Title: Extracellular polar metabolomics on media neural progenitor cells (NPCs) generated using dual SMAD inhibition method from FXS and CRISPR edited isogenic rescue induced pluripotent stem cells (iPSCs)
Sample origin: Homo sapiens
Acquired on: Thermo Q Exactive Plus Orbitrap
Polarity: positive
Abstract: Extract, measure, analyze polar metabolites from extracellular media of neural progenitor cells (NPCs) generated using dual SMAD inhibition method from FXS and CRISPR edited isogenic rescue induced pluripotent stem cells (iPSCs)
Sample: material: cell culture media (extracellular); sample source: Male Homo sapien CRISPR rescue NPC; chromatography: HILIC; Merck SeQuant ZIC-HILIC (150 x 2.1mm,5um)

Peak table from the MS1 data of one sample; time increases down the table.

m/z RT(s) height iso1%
262.077 413 1.1e5 -
94.065 413 1.1e5 -
333.168 413 1.0e5 -
206.128 413 9.9e4 -
208.108 413 9.6e4 -
89.071 413 7.4e4 -
210.134 413 5.7e4 -
228.101 415 3.0e5 -
255.100 415 2.9e5 -
137.082 415 1.2e5 -
208.133 415 1.2e5 -
284.163 415 1.0e5 -
239.248 415 1.0e5 -
172.144 415 8.7e4 -
160.181 415 8.6e4 -
162.076 415 7.6e4 -
110.060 416 3.0e5 -
246.112 416 2.6e5 -
122.077 416 1.5e5 -
101.071 416 1.4e5 -
247.106 416 1.3e5 -
179.154 417 3.6e5 -
360.179 417 1.7e5 -
178.097 417 1.1e5 -
332.331 417 9.9e4 -
149.082 417 7.6e4 -
155.137 417 7.3e4 -
220.133 417 7.0e4 -
133.133 417 6.0e4 -
106.053 417 4.8e4 -
150.112 419 1.1e5 -
163.098 419 9.7e4 -
152.056 419 6.5e4 -
108.045 419 6.4e4 -
118.123 420 1.9e5 -
132.149 420 1.9e5 -
151.097 420 1.4e5 -
185.165 420 1.0e5 -
146.129 420 9.8e4 -
97.992 422 3.5e5 -
182.129 422 2.8e5 -
164.067 422 2.6e5 -
140.082 422 2.2e5 -
118.082 422 2.2e5 -
279.093 422 1.6e5 -
127.106 422 1.5e5 -
200.058 422 1.2e5 -
123.078 422 1.1e5 -
116.143 422 1.1e5 -
127.058 422 9.6e4 -
196.144 422 7.8e4 -
143.039 422 7.7e4 -
122.096 422 7.4e4 -
122.060 422 5.6e4 -
162.131 423 2.9e5 -
162.099 423 2.6e5 -
252.191 423 1.1e5 -
169.133 423 8.9e4 -
119.093 423 5.0e4 -
103.039 425 4.1e5 -
128.953 425 2.4e5 -
193.154 425 1.6e5 -
189.160 425 1.2e5 -
112.112 425 1.0e5 -
192.138 425 1.0e5 -
116.126 425 7.7e4 -
176.139 425 6.9e4 -
200.068 426 3.5e5 -
91.055 426 3.1e5 -
167.093 426 1.3e5 -
85.029 426 1.3e5 -
180.129 426 8.8e4 -
202.155 426 8.4e4 -
106.106 427 3.7e5 -
88.112 427 2.9e5 -
210.196 427 2.4e5 -
87.044 427 2.1e5 -
160.133 427 1.8e5 -
175.144 427 1.8e5 -
128.090 427 1.4e5 -
153.122 427 8.6e4 -
210.112 427 8.6e4 -
156.991 427 8.3e4 -
249.108 427 8.3e4 -
314.084 427 8.0e4 -
155.646 427 5.3e4 -
162.127 429 4.0e5 -
162.095 429 3.2e5 -
119.118 429 1.6e5 -
124.041 429 1.1e5 -
149.107 429 9.1e4 -
96.064 429 7.1e4 -
133.133 429 6.5e4 -
452.880 429 6.1e4 -
165.102 430 4.2e5 -
116.107 430 3.3e5 -
162.091 430 3.2e5 -
162.123 430 3.0e5 -
130.123 430 2.9e5 -
161.165 430 2.2e5 -
